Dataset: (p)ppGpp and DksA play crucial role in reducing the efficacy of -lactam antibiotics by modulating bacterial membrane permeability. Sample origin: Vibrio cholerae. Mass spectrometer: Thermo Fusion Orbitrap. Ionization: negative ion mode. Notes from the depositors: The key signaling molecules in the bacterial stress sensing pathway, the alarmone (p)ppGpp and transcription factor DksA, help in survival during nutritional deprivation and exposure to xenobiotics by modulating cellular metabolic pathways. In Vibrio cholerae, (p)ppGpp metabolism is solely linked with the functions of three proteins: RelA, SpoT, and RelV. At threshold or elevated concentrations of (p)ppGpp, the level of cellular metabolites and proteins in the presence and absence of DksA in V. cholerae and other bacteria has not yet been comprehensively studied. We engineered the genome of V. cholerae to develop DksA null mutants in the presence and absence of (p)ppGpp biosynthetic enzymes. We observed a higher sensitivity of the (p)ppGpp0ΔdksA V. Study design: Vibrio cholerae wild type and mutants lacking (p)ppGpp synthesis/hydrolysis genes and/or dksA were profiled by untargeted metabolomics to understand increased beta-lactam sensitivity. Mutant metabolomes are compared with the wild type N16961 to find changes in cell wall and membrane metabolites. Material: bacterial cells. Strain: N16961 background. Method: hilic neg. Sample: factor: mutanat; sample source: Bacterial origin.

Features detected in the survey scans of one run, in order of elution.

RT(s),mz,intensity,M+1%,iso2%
331,190.0043,1.9e4,-,-
331,225.0617,1.8e4,-,-
331,360.1302,1.8e4,-,-
331,196.0727,1.5e4,-,-
331,163.0400,1.3e4,-,-
331,198.0748,1.3e4,-,-
331,264.0281,1.2e4,-,-
331,499.6500,1.1e4,-,-
331,296.1352,1.0e4,-,-
331,262.0699,9.0e3,-,-
331,508.6551,8.3e3,-,-
331,134.0280,7.9e3,-,-
331,224.1657,7.4e3,-,-
331,401.8646,7.2e3,-,-
331,192.0013,7.2e3,-,-
331,359.1197,7.2e3,-,-
331,245.1144,6.0e3,-,-
331,322.8016,4.7e3,-,-
333,253.9993,4.5e4,-,-
333,232.9755,2.8e4,-,-
333,203.0561,1.4e4,-,-
333,509.6628,1.1e4,-,-
333,238.0254,8.3e3,-,-
333,225.0154,7.2e3,-,-
333,338.9294,6.7e3,-,-
333,311.9580,5.2e3,-,-
333,127.0148,5.0e3,-,-
335,316.7230,4.5e4,-,-
335,243.0624,3.3e4,-,-
335,242.7904,2.8e4,-,-
335,192.9586,2.0e4,-,-
335,258.0566,1.8e4,-,-
335,390.6554,1.6e4,-,-
335,216.0514,1.4e4,-,-
335,255.9964,1.4e4,-,-
335,327.9320,1.3e4,-,-
335,136.8629,1.1e4,-,-
335,298.7519,1.0e4,-,-
335,403.8619,1.0e4,-,-
335,302.7462,9.7e3,-,-
